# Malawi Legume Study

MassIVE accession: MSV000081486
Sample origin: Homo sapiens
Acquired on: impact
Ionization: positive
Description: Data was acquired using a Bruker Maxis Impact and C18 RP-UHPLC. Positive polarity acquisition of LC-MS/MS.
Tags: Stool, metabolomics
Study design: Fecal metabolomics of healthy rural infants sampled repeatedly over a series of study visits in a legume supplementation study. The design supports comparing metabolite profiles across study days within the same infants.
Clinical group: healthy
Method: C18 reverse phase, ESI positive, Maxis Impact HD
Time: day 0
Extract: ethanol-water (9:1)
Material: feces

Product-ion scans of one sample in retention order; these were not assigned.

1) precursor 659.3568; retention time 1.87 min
126.0534 29
127.0906 21
156.0853 37
213.1226 63
214.1280 31
252.1352 20
293.0055 21
310.1732 66
328.0163 24
347.1731 24
349.1902 36
407.2350 41
408.2344 20
425.9631 20
446.2290 20
478.8494 22
489.8275 20
504.2880 100
505.2847 37
506.3041 21
509.4709 23
514.2457 32
515.2643 26
516.5839 21
519.5364 22
574.1252 23
645.7350 24
659.3521 85

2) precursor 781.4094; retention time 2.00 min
138.0524 7
145.0567 9
171.1165 10
187.1078 41
229.1226 18
255.1312 6
282.1391 7
349.1955 9
355.1991 16
356.1971 7
358.9453 7
359.4198 7
367.1877 7
408.1920 6
432.4420 6
456.2527 14
461.2228 7
496.4640 7
542.9236 7
553.2964 13
595.3267 8
631.5831 7
641.8769 7
664.0460 7
693.0616 7
694.1129 6
735.3419 7
781.4097 100

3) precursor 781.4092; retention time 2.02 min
157.0941 6
171.1151 9
187.1072 63
188.1113 6
199.1093 11
204.0791 5
210.0819 5
229.1096 5
258.1483 5
263.1301 5
270.1441 5
278.1498 6
348.9568 5
355.1958 15
367.2040 19
422.0221 5
429.0127 5
454.2231 5
466.2232 6
468.9126 5
539.5067 6
545.1158 5
553.1716 5
553.2943 6
554.2921 7
554.3275 6
618.1888 5
781.4113 100

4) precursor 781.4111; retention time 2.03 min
169.0965 7
171.1175 9
181.0997 6
187.1060 15
199.1137 15
206.1288 5
319.1261 5
326.1588 7
355.1985 21
356.2113 5
367.2028 15
368.2078 9
369.2081 6
393.9806 4
416.8515 4
427.2169 4
533.2448 4
535.2910 6
553.3038 8
651.6852 4
679.0861 4
682.9502 4
683.4055 6
693.3610 5
695.3524 4
698.2236 5
701.3393 5
781.4146 100

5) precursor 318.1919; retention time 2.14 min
83.0840 20
85.0262 6
106.0348 7
109.0619 4
139.0558 5
141.0817 5
144.1066 9
148.0429 4
149.0585 16
150.0599 11
153.0370 5
157.0853 8
174.0324 5
175.0967 9
187.0375 6
199.1460 6
217.1183 4
219.0260 4
237.0327 5
241.1117 7
251.0643 4
259.1097 7
283.9045 5
284.1637 4
285.0367 4
286.8760 4
307.0649 5
318.1943 100

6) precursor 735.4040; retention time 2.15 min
126.0499 5
141.1017 9
169.0984 37
171.1143 10
195.1145 7
197.1293 7
266.1495 25
269.0396 8
274.1390 12
275.1336 6
287.0963 6
294.3521 7
337.2205 18
365.2229 12
371.1920 100
372.1938 24
376.8381 7
393.8943 6
444.3886 5
495.4955 5
586.3077 6
592.1507 6
601.3915 6
609.9801 6
633.1603 7
633.3878 6
664.3774 13
735.3993 67

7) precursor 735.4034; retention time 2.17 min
126.0519 7
141.1068 5
157.0957 5
167.1207 6
169.1018 31
171.1133 13
172.1209 5
173.0779 6
197.1261 5
256.1355 11
266.1523 35
274.1462 18
294.1866 10
317.8801 5
337.2202 15
366.2311 10
371.1272 5
371.1950 97
372.1962 18
373.2141 5
460.4623 5
462.2778 6
498.2555 5
523.6773 5
547.3873 7
561.5231 5
688.9098 5
735.4028 100

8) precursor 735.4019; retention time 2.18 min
140.0691 6
141.0989 7
169.0949 25
171.1158 9
177.0860 6
189.9646 7
195.1138 17
239.1557 6
256.1305 7
266.1508 41
274.1414 16
294.1861 12
296.1579 8
337.2268 10
365.1497 7
365.2236 9
371.1964 100
372.1915 15
462.2659 8
490.2377 7
491.0487 8
559.7053 7
584.6206 7
590.4952 9
618.6967 7
664.3658 8
665.3731 10
735.4060 93

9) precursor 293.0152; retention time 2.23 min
105.0698 3
118.0666 4
139.0415 4
147.0616 5
165.0544 8
171.1172 4
176.0395 4
177.0563 4
199.0278 4
206.9539 6
213.1591 3
230.9281 4
231.0274 5
232.0330 7
248.1489 4
249.0817 4
259.0426 5
275.1233 6
282.9156 7
291.1268 4
293.0166 100

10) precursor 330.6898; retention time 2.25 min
86.0991 9
105.0239 7
107.0884 5
116.0708 11
127.0851 17
136.0457 5
136.0846 4
137.0816 6
149.0597 100
155.0834 11
173.0959 4
195.1164 7
211.1272 7
213.1257 39
214.1260 9
215.1319 5
216.1432 6
224.1438 7
243.0405 6
246.0335 4
252.1377 12
253.1109 11
255.0438 5
257.1109 5
282.1577 5
292.1794 6
294.1800 6
329.1552 6

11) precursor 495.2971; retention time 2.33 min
96.0424 5
155.1244 5
156.0110 4
169.0972 5
171.1514 4
172.1339 4
179.0865 5
185.0396 4
200.0432 6
209.0452 4
225.0894 4
226.0966 5
229.1542 5
251.0877 7
253.0924 8
260.0862 4
268.0924 5
320.9165 4
338.6653 4
411.1782 4
414.6828 4
416.1424 4
444.4702 4
451.4766 5
466.2675 4
478.2708 4
493.2860 11
495.3019 100

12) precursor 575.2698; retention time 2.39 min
75.0319 8
75.0438 30
126.0554 21
141.1006 7
169.0971 29
192.0789 8
195.1132 8
204.0881 13
213.1252 100
266.0980 10
266.1528 33
267.1635 10
294.1823 9
328.1688 9
337.2231 8
342.1674 9
365.1814 11
365.2187 32
366.2241 9
375.1042 9
399.4417 8
408.6965 7
425.1683 9
461.1507 9
475.2858 7
502.7245 14
506.2998 10
513.2042 9
